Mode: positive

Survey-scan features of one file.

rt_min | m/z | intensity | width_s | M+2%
14.92 | 302.902 | 8.5e0 | 11 | -
14.93 | 551.533 | 8.1e0 | 4 | -
14.93 | 142.993 | 3.2e1 | 9 | -
14.93 | 552.546 | 1.7e1 | 3 | -
14.93 | 103.957 | 1.3e1 | 4 | -
14.94 | 313.903 | 2.0e1 | 5 | -
14.94 | 285.919 | 1.4e1 | 4 | -
14.95 | 580.598 | 1.6e1 | 4 | -
14.95 | 178.994 | 1.6e1 | 4 | -
14.95 | 576.543 | 1.2e1 | 7 | -
14.96 | 263.237 | 3.7e1 | 5 | -
14.96 | 467.284 | 2.7e1 | 18 | -
14.96 | 606.600 | 1.5e1 | 6 | -
14.96 | 546.497 | 1.4e1 | 3 | -
14.96 | 645.637 | 6.1e0 | 4 | -
14.97 | 376.321 | 1.6e1 | 3 | -
14.97 | 153.956 | 7.1e0 | 6 | -
14.98 | 354.338 | 4.7e1 | 8 | -
14.98 | 335.169 | 4.4e1 | 6 | -
14.98 | 334.176 | 2.0e1 | 7 | -
14.98 | 100.960 | 1.4e1 | 7 | -
14.98 | 335.175 | 4.7e1 | 7 | -
14.98 | 541.215 | 4.4e1 | 4 | -
14.98 | 354.344 | 4.4e1 | 4 | -
14.98 | 145.960 | 3.8e1 | 12 | -
14.98 | 138.982 | 3.0e1 | 4 | -
14.98 | 154.978 | 2.8e1 | 3 | -
14.98 | 485.290 | 2.7e1 | 6 | -
14.98 | 449.280 | 2.0e1 | 4 | -
14.98 | 172.983 | 7.1e0 | 5 | -
14.99 | 564.550 | 1.5e1 | 4 | -
14.99 | 269.067 | 1.1e1 | 6 | -
15.00 | 494.480 | 1.8e1 | 9 | -
15.00 | 534.516 | 1.5e1 | 7 | -
15.00 | 588.558 | 1.1e1 | 3 | -
15.00 | 181.987 | 9.1e0 | 4 | -
15.00 | 575.406 | 6.1e0 | 4 | -
15.01 | 539.201 | 3.7e1 | 6 | -
15.01 | 125.975 | 1.5e1 | 5 | -
15.01 | 111.281 | 1.0e1 | 3 | -
15.02 | 465.264 | 3.0e1 | 5 | -
15.02 | 505.262 | 2.2e1 | 6 | -
15.02 | 532.481 | 1.4e1 | 4 | -
15.02 | 394.216 | 7.1e0 | 5 | -
15.03 | 449.273 | 2.0e1 | 4 | -
15.03 | 548.527 | 1.8e1 | 4 | -
15.03 | 103.957 | 1.8e1 | 3 | -
15.03 | 508.276 | 1.6e1 | 7 | -
15.03 | 618.607 | 1.3e1 | 3 | -
15.04 | 494.807 | 2.9e1 | 6 | -
15.04 | 536.520 | 2.6e1 | 6 | -
15.04 | 580.213 | 2.1e1 | 11 | -
15.04 | 113.516 | 1.6e1 | 13 | -
15.04 | 637.321 | 1.5e1 | 4 | -
15.04 | 484.493 | 1.2e1 | 6 | -
15.04 | 274.908 | 8.3e0 | 4 | -
15.05 | 156.990 | 2.5e1 | 8 | -
15.05 | 338.356 | 2.3e1 | 3 | -
15.05 | 117.964 | 1.9e1 | 5 | -
15.05 | 543.202 | 1.8e1 | 4 | -
15.05 | 641.135 | 1.2e1 | 5 | -
15.05 | 567.571 | 9.1e0 | 4 | -
15.06 | 146.982 | 2.5e1 | 5 | -
15.06 | 572.527 | 1.2e1 | 4 | -
15.06 | 102.508 | 1.1e1 | 10 | -
15.06 | 523.496 | 8.6e0 | 6 | -
15.07 | 145.959 | 5.0e1 | 5 | -
15.07 | 154.978 | 3.1e1 | 4 | -
15.07 | 453.782 | 3.1e1 | 11 | -
15.07 | 103.960 | 2.1e1 | 4 | -
15.07 | 492.472 | 1.3e1 | 4 | -
15.08 | 314.283 | 2.3e1 | 5 | -
15.08 | 185.988 | 1.7e1 | 4 | -
15.08 | 110.522 | 1.5e1 | 19 | -
15.09 | 138.980 | 4.9e1 | 8 | -
15.09 | 580.584 | 1.9e1 | 7 | -
15.09 | 535.517 | 1.1e1 | 4 | -
15.09 | 110.974 | 1.1e1 | 4 | -
15.09 | 101.964 | 1.0e1 | 4 | -
15.09 | 538.207 | 9.7e0 | 6 | -
15.10 | 112.080 | 8.3e0 | 3 | -
15.11 | 101.509 | 4.5e1 | 11 | -
15.11 | 114.017 | 3.1e1 | 36 | -
15.11 | 494.818 | 2.7e1 | 10 | -
15.11 | 154.973 | 2.4e1 | 7 | -
15.11 | 137.966 | 2.3e1 | 11 | -
15.11 | 156.991 | 2.2e1 | 4 | -
15.11 | 163.992 | 1.9e1 | 8 | -
15.11 | 111.909 | 1.6e1 | 5 | -
15.11 | 506.495 | 1.6e1 | 4 | -
15.12 | 117.961 | 2.7e1 | 12 | -
15.12 | 548.519 | 2.1e1 | 4 | -
15.12 | 102.133 | 1.4e1 | 13 | -
15.12 | 287.910 | 1.2e1 | 4 | -
15.12 | 574.520 | 9.1e0 | 4 | -
15.13 | 526.528 | 1.5e1 | 5 | -
15.13 | 632.627 | 1.3e1 | 3 | -
15.13 | 624.655 | 1.2e1 | 5 | -
15.13 | 114.975 | 9.1e0 | 6 | -
15.14 | 241.889 | 5.1e1 | 25 | -
